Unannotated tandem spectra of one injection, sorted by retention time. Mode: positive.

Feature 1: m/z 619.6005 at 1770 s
71.0071	19
81.0401	28
83.0141	32
85.0210	13
95.1090	56
97.1120	24
111.0970	16
121.0490	18
123.1010	21
135.0501	13
177.2050	12
299.2580	78
337.3260	13
339.2661	35
341.0320	18
359.8191	23
360.3730	100
429.6960	18
468.8700	15
495.8170	33
510.8640	20
527.1860	13
537.8320	40
538.1650	23
545.7650	20
555.8740	13
584.6121	54
601.5980	73

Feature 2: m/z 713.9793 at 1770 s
354.9660	12
382.8120	85
398.8611	19
423.7840	9
424.7190	91
439.3640	19
439.7580	53
440.2040	12
453.2740	12
466.9141	75
470.6560	9
477.8000	9
481.8900	32
493.7981	10
508.9750	100
512.8450	56
534.7140	9
535.9111	22
540.8160	62
541.5201	8
561.8541	22
562.3590	14
562.8181	30
563.3030	9
576.8710	51
590.0220	25
603.9460	60
608.8221	10

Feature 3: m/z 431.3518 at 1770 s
56.9590	16
71.0260	21
72.9770	13
83.1110	16
95.0290	7
102.0080	6
109.0371	8
123.1431	16
133.1441	11
137.0080	7
148.9541	15
151.0560	13
165.0010	100
166.0201	14
167.0090	94
193.1581	7
198.9701	7
205.2250	13
207.2071	19
217.0550	8
231.1260	8
234.9391	8
249.0181	8
263.2340	7
343.0391	12
358.8910	10
361.0750	55
413.4641	16

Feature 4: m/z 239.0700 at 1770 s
55.0110	14
57.0270	51
58.9890	12
67.0361	13
69.0030	19
71.0010	20
72.9581	47
81.0641	34
82.9711	12
85.0781	13
89.0471	49
90.9830	73
95.0981	35
104.9960	51
107.1030	14
108.9911	25
119.0420	19
121.1350	14
123.0420	30
132.9991	21
137.0970	22
151.1060	9
163.0340	15
164.8951	18
178.9380	10
193.2260	11
203.1350	11
221.1331	100

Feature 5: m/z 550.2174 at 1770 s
221.0750	11
222.0820	14
223.0941	19
224.1431	6
224.9900	10
226.2780	6
227.0130	11
239.0660	26
240.1680	18
241.0820	14
296.1740	6
297.1390	7
298.1470	10
300.0270	9
301.0070	8
355.9170	12
356.7210	28
371.1341	11
372.1100	19
384.8300	100
426.7890	61
440.1100	6
441.1530	11
468.7761	19
469.1480	14
496.0941	6
497.2921	29
510.9750	13

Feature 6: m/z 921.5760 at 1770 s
86.0911	4
104.1140	13
146.9320	10
183.7960	4
184.8430	2
205.9460	6
239.0521	3
288.9471	6
305.9940	100
334.1370	3
488.2320	3
567.3070	2
575.4790	2
631.6610	4
636.6980	5
653.2540	3
653.6331	5
716.8820	2
744.6010	13
748.3641	3
773.4410	2
777.6810	6
782.5771	4
803.9501	3
812.6680	3
817.6430	2
829.4010	2
843.5720	2

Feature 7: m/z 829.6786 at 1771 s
86.1011	8
146.9871	5
184.0220	100
185.1040	12
385.2440	5
625.5440	3
647.5751	28
771.5520	13

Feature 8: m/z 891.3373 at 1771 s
85.9861	6
104.0290	3
183.8260	7
184.1480	100
184.9311	3
265.0060	2
269.2670	2
299.1730	4
314.1920	25
315.3350	45
339.3451	5
355.4040	2
446.2000	3
578.2670	3
600.6300	3
618.4390	3
619.4771	3
624.0750	3
624.5520	3
651.9210	3
673.5530	3
709.9380	3
748.6180	6
765.4420	4
773.3980	3
807.5891	7
875.1981	14
875.5900	8

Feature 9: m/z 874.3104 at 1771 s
86.1021	7
104.0740	2
124.9760	3
184.0990	100
185.0891	14
314.3490	40
315.3170	57

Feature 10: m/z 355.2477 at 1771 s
57.0730	9
67.0070	5
68.9740	3
71.0031	6
73.0431	32
82.9520	4
85.0340	4
91.0281	100
92.9580	3
95.0721	5
109.1191	5
113.1460	4
121.1040	3
123.0110	5
131.1650	3
149.0871	4
151.1781	4
165.0901	7
175.0100	4
179.1211	3
193.1030	3
220.9700	4
249.2690	16
267.1990	7
268.9771	14
285.0420	79
302.7700	17
303.1300	12

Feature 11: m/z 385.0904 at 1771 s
54.9380	2
73.0061	16
81.0300	2
91.0630	15
98.9741	29
123.1171	4
149.0511	18
159.9350	4
167.0011	15
171.9400	3
184.1360	2
202.0790	2
221.1420	39
225.0240	100
226.9950	15
239.0540	43
244.0630	4
281.1320	3
284.8921	5
295.2020	14
299.0300	25
312.9980	3
334.6920	3
356.7331	59

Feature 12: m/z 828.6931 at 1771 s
86.0730	10
146.9630	7
184.0430	100
185.0680	14
186.0580	8
623.5820	6
644.6410	2
645.6080	73
769.5551	30

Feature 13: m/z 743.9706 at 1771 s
70.9790	3
124.9971	2
184.0280	100
185.1201	10
286.3181	65
286.8651	2
415.0080	4
486.0140	3
498.6671	6
499.0670	4
513.8290	8
527.8611	4
539.7891	2
540.9180	15
580.8890	2
605.5570	2
622.1800	3
622.8361	7

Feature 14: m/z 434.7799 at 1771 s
74.9850	3
76.9700	7
80.9490	3
98.9290	100
100.9561	6
102.0630	35
108.0260	3
123.0730	34
145.1070	3
184.0870	19
196.9750	8
202.0660	40
208.9150	4
210.9940	23
217.9930	3
234.1530	7
284.0180	5
284.3190	5
284.7391	8
311.3130	3
312.7280	7
313.7200	5
318.2220	4
322.9410	7
324.0660	3
334.6610	28
389.1170	6
412.6540	9

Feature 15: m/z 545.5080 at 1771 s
81.0520	48
83.0520	16
90.9931	26
92.9411	17
104.1090	27
109.0770	30
120.8681	12
122.9230	24
149.0740	17
161.2041	25
177.0470	12
184.0800	100
185.0411	40
191.2000	10
243.2490	12
256.9550	15
257.2570	15
278.1471	18
299.2791	22
327.2650	27
402.8441	15
421.1320	32
425.4891	10
433.5060	12
463.3230	19
475.3221	19
515.3621	14
527.2341	20

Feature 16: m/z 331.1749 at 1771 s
56.9120	7
70.9151	6
72.8840	5
81.0521	4
83.1140	7
91.0130	5
95.0390	6
97.0731	5
99.0350	100
101.0010	4
107.1311	5
108.0390	14
109.0640	5
110.0360	4
110.9480	4
117.0030	7
123.1610	4
135.1011	4
137.0570	5
148.9831	9
163.0780	5
175.1100	6
176.9430	13
203.2300	5
228.9480	4
271.0430	5
289.1080	6
313.3410	7

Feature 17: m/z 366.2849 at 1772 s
54.9291	13
56.9440	100
59.0020	54
71.0750	24
73.0230	16
80.9661	18
83.0281	34
97.0910	30
101.0640	66
107.1290	12
114.8970	11
117.1591	15
135.0120	16
142.0490	13
151.0101	10
157.0770	57
173.0231	14
184.8400	11
192.9601	22
202.8930	25
246.1220	17
270.2290	15
285.1561	25
307.1021	14
331.3730	16
348.3820	21
349.1160	25
356.9491	18

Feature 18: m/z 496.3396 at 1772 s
86.0540	5
104.0620	59
184.0840	100
327.0431	3
328.1680	6
383.0330	7
384.0630	16
419.2660	2
439.2550	4
440.2371	34
478.3491	15
496.3351	59

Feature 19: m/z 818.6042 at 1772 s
146.9661	6
184.0090	100
185.0141	7
613.6171	5
635.5470	27
759.5421	40

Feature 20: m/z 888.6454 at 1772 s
146.8940	28
184.1250	6
342.2160	3
506.5600	3
545.1331	2
628.5540	3
683.6710	21
705.6321	100
706.3880	2
829.4630	23
829.7870	18

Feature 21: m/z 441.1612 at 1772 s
54.9220	3
56.9620	9
68.9990	9
81.0170	4
83.1010	11
95.1160	6
98.9581	100
109.1350	4
111.0990	7
123.0480	5
125.1451	3
159.0090	14
163.1491	3
171.0001	3
180.9990	10
199.1421	4
265.2210	15
315.1601	12
328.2191	8
328.7650	4
329.1691	3
335.8931	3
341.3020	4
352.1031	45
356.9780	6
381.3230	19
385.0941	22
423.2310	5

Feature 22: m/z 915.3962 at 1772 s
142.0910	100
147.1780	9
183.9720	26
262.9820	11
328.9890	13
363.9041	9
401.7920	10
443.3360	11
444.1970	10
467.0440	14
538.4821	10
561.5790	13
594.0170	8
613.5700	13
620.1771	22
625.6380	9
629.5460	25
633.2870	18
638.6620	8
730.1711	9
747.5890	9
772.4730	9
812.4410	13
813.8540	9
827.2580	10
847.5910	16
869.5530	8
873.4180	11

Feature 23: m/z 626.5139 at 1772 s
72.9361	24
91.0260	13
148.9470	34
166.9590	46
221.0990	60
222.0370	42
223.0721	33
224.9960	64
225.9960	49
227.0300	54
239.0520	100
240.0350	30
241.1070	46
262.1891	20
264.2650	17
295.0521	51
295.9490	14
297.0790	44
299.0270	46
300.0001	22
300.9840	27
315.1590	17
353.3270	19
355.0211	13
368.9870	14
370.2180	18
371.1470	43
591.4521	14

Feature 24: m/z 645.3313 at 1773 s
73.0440	12
74.9930	13
81.0610	14
91.0990	10
158.9820	29
160.0640	20
228.1041	6
262.2090	10
263.3060	7
264.2460	26
280.3030	38
298.3361	10
324.2600	8
325.1011	8
325.9541	9
339.0900	8
340.0451	8
356.1441	6
407.2001	17
408.2310	18
464.1140	13
545.2731	15
546.2490	100
547.4670	5
562.2850	5
628.3870	69
628.8060	35
629.3240	8

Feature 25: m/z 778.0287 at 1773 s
97.0670	32
184.0751	85
184.9770	36
186.0400	36
359.0001	27
360.9650	27
387.0551	25
388.1730	31
401.9670	41
444.7851	47
457.8750	25
471.8961	56
474.7890	27
498.0200	26
508.5230	33
513.0340	30
513.7291	97
514.0990	39
517.7380	94
540.8290	38
544.8460	33
545.9300	52
555.2180	31
582.0541	68
598.9091	26
608.8790	48
609.2080	44
718.9830	100

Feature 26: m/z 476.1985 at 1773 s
86.0540	13
88.0730	29
123.0730	17
142.0491	100
148.9420	23
150.0121	15
166.9850	27
220.9321	20
222.0290	22
223.1300	32
223.9680	15
226.0190	22
226.9300	29
228.0960	14
238.9910	16
240.0771	37
241.2060	22
242.0171	27
284.2820	17
296.1480	15
297.0690	18
298.1860	32
300.0910	24
301.1360	18
302.1460	27
334.7610	19
372.1390	64
461.2021	19

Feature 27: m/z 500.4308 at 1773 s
56.9301	3
73.9581	100
86.9571	2
94.9750	3
127.9620	2
141.9680	2
146.9281	2
174.9530	3
185.0350	3
203.1821	13
226.8820	2
262.7920	2
289.7121	2
388.1390	2
398.2300	3
419.3811	6
444.2720	14
447.4501	7
465.1130	3
483.2090	2

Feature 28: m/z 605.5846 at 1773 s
68.9790	3
71.0131	3
81.0691	3
83.1011	3
85.0650	3
95.0661	5
109.0981	3
135.1460	2
225.2110	4
254.3111	2
272.3430	5
299.3330	88
300.2610	2
346.4240	100
570.5820	79

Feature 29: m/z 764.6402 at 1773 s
85.1011	2
95.0220	4
97.1101	2
102.1290	12
109.0960	6
125.0000	2
146.9590	4
184.0941	100
185.0780	30
186.0651	22
187.0250	3
195.0581	2
262.3010	10
263.2951	2
264.2021	16
465.3450	7
467.3800	19
491.4780	12
493.4240	3
495.2951	2
575.4941	20
581.5400	3
586.6161	2
607.5911	2
623.5261	12
640.5811	7
705.5580	10
764.6360	19

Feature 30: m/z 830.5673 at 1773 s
86.0500	9
125.1110	3
146.9100	6
184.0871	100
185.0750	13
625.5270	4
647.5911	29
771.5910	10

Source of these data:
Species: Homo sapiens
Acquired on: Orbitrap Eclipse
Material: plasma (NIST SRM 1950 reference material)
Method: MS/MS in quadrupole linear ion trap
Title: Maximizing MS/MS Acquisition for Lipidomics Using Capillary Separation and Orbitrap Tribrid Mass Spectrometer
